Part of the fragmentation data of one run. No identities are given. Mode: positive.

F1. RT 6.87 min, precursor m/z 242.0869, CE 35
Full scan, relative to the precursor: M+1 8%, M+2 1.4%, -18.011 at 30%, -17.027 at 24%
188.9543 22
206.7597 21
224.0919 100
224.9516 36

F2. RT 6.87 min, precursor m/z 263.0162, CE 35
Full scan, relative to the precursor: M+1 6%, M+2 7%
102.0556 5
130.1534 18
148.1365 12
172.1030 4
185.1675 5
199.0279 12
209.9350 4
217.0443 84
218.1298 6
221.0111 4
226.9966 28
228.0848 34
245.0743 100
246.1611 7

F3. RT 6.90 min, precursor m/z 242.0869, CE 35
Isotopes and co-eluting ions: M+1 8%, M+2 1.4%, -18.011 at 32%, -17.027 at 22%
188.9749 19
206.7848 18
224.0154 100
224.8765 35

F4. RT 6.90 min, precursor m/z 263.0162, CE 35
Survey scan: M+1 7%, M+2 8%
148.1519 13
171.0309 6
172.1541 4
185.1180 4
199.1294 10
209.9867 3
217.0470 70
227.0036 24
227.9971 28
234.8806 5
245.0459 100

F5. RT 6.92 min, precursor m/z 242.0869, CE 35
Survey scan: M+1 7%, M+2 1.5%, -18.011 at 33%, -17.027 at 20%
188.9606 18
224.0035 100
224.8669 35

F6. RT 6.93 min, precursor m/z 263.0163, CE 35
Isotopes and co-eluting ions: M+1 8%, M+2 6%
130.1653 13
148.0627 14
171.1054 5
184.9351 5
199.0240 12
210.1337 3
217.0612 70
227.0408 19
228.0834 19
234.8772 8
245.0458 100

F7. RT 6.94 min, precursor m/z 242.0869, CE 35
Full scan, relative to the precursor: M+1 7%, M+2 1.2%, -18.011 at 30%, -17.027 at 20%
189.0508 24
206.0762 4
206.9495 21
224.1083 100
224.8761 45

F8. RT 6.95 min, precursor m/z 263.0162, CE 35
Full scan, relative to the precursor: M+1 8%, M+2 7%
130.1272 18
148.1719 7
171.0918 11
189.0685 6
199.1362 16
203.0765 9
215.9899 19
216.9563 87
218.1000 8
220.9059 26
226.9906 27
228.0232 30
245.1490 100
246.1551 13

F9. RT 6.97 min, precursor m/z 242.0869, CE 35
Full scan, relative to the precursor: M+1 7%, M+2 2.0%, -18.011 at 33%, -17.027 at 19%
188.9787 19
206.8400 15
223.9886 100
224.8890 35

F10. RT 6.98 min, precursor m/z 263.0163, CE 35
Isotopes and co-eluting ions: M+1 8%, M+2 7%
130.0767 14
148.1051 10
199.0166 18
203.1528 6
216.1316 12
216.9495 48
218.1525 8
220.8095 17
227.1397 13
228.1467 17
235.1383 11
243.9614 67
245.1551 100
255.0046 5

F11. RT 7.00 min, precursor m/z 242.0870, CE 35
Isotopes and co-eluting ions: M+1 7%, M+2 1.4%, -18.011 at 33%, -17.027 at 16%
188.9818 19
206.9042 15
224.0158 100
224.8769 36

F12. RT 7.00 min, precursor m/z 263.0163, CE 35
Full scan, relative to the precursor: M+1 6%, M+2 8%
148.0688 6
199.0471 10
214.8088 7
216.0578 20
217.0871 37
221.0339 15
227.0574 14
228.1060 12
235.1271 11
243.1157 24
244.2817 100
245.1283 70
246.0380 7
254.7554 9

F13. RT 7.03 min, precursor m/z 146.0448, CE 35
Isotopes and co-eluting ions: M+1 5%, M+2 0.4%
72.0214 10
73.9803 12
99.0689 10
100.0207 23
118.0489 100
119.1312 3
126.9956 27
128.0574 5
130.1261 4

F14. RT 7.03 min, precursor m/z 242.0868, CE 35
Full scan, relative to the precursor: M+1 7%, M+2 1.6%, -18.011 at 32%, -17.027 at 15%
189.0422 18
207.0033 12
223.9912 100
224.8672 36

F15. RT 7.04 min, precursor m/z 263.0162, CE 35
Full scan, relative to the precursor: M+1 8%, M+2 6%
130.1590 9
146.0233 9
171.9827 5
173.0134 6
175.9387 7
199.1243 6
216.0367 33
217.0985 16
220.8606 19
226.1636 6
227.1145 6
233.9420 8
244.2163 100
245.0961 77

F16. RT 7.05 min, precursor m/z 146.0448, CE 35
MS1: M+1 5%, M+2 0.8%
72.0440 9
74.0034 10
99.0620 7
100.0219 20
117.9852 100
118.9992 4
127.0232 15
128.0731 3

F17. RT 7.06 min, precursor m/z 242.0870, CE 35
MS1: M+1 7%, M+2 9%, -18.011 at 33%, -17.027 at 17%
188.9515 18
206.7719 19
223.9733 100
224.9125 46

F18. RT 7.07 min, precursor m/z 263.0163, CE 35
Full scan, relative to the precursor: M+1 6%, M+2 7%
116.0215 5
130.0744 4
134.1499 33
147.1572 5
173.1076 5
199.0110 3
200.1396 10
217.1840 9
226.0627 5
227.1827 7
233.0175 4
245.1489 100
246.1854 5

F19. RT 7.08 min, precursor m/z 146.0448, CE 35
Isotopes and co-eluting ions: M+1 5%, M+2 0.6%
72.0958 10
74.0404 11
99.0835 10
100.0626 23
117.1514 11
118.0648 100
119.0795 4
127.0268 26
128.0501 8
130.1455 4

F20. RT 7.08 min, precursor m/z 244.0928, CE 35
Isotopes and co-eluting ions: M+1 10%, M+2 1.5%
112.0573 100

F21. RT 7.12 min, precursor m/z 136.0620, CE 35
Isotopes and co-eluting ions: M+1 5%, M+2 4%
80.9701 16
86.1211 18
89.0217 100
94.0933 6
95.0828 22
99.0094 6
106.9398 71
108.0962 26
111.8719 15
113.9450 6
115.0065 10
116.9993 55
118.0314 9
119.1505 25

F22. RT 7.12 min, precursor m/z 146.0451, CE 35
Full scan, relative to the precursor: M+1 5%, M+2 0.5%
72.0415 7
73.9923 10
87.1143 4
100.0585 21
118.0028 100
128.0210 18

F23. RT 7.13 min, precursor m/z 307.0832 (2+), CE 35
130.0687 87
242.7782 26
269.7692 32
275.7523 45
298.5550 71
299.3372 26
355.0763 100
356.1474 13
357.1661 9
381.0900 6
409.0752 17
484.0588 51
485.0829 8
538.1005 11

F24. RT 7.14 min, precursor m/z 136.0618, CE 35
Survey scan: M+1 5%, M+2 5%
57.0692 13
73.0097 5
89.0380 100
91.0966 11
93.0725 30
95.0068 27
99.1103 5
108.0655 19
109.0875 12
112.1114 45
116.9196 77
118.0758 27
119.8919 5
132.0649 5

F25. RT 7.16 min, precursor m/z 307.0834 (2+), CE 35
130.0759 95
242.7872 36
269.7515 38
275.7644 50
288.9828 9
298.5549 77
299.3208 26
355.0564 100
356.1048 19
381.0661 8
409.1086 14
484.0328 60
485.1505 14
538.1426 15

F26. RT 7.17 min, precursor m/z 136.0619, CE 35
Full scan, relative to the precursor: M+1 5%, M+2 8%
86.0963 7
88.1236 15
89.9740 9
93.0705 7
94.9538 10
98.9698 39
100.1148 21
108.1004 67
109.1349 12
115.9339 8
118.1266 100
119.1448 93
121.0098 6
127.0765 14

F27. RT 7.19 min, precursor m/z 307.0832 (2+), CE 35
130.0734 89
242.7496 33
269.7458 27
275.7176 43
288.9412 11
298.6971 78
355.1197 100
356.1166 14
357.0748 8
380.9812 6
409.1585 12
484.1081 48
485.1560 8
538.1204 12

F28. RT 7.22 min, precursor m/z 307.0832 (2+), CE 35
130.0167 94
242.7502 28
269.7327 34
275.7107 44
288.9597 18
298.5412 67
299.3294 24
355.1156 100
356.0915 11
357.1129 11
409.1424 14
484.0343 52
485.1025 10
538.2808 9

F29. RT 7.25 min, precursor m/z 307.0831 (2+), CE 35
130.1386 91
242.7841 33
243.9742 8
269.6918 30
275.7249 48
289.0765 22
298.7018 78
355.1045 100
356.0659 11
357.1186 10
409.1027 12
484.1115 48
485.0875 12
538.1146 13

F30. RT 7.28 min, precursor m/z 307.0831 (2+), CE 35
130.0776 93
242.7593 35
269.7557 33
275.5991 38
276.3439 13
289.0233 33
298.5718 65
299.3217 21
355.1112 100
356.1329 15
409.0887 16
484.0816 47
485.0983 13
538.0797 16

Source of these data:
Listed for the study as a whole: Jatropha curcas, blank sample
Acquired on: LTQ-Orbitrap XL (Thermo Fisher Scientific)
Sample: organism: Jatropha curcas; tissue: fruit; dev stage: stage 2
Dataset: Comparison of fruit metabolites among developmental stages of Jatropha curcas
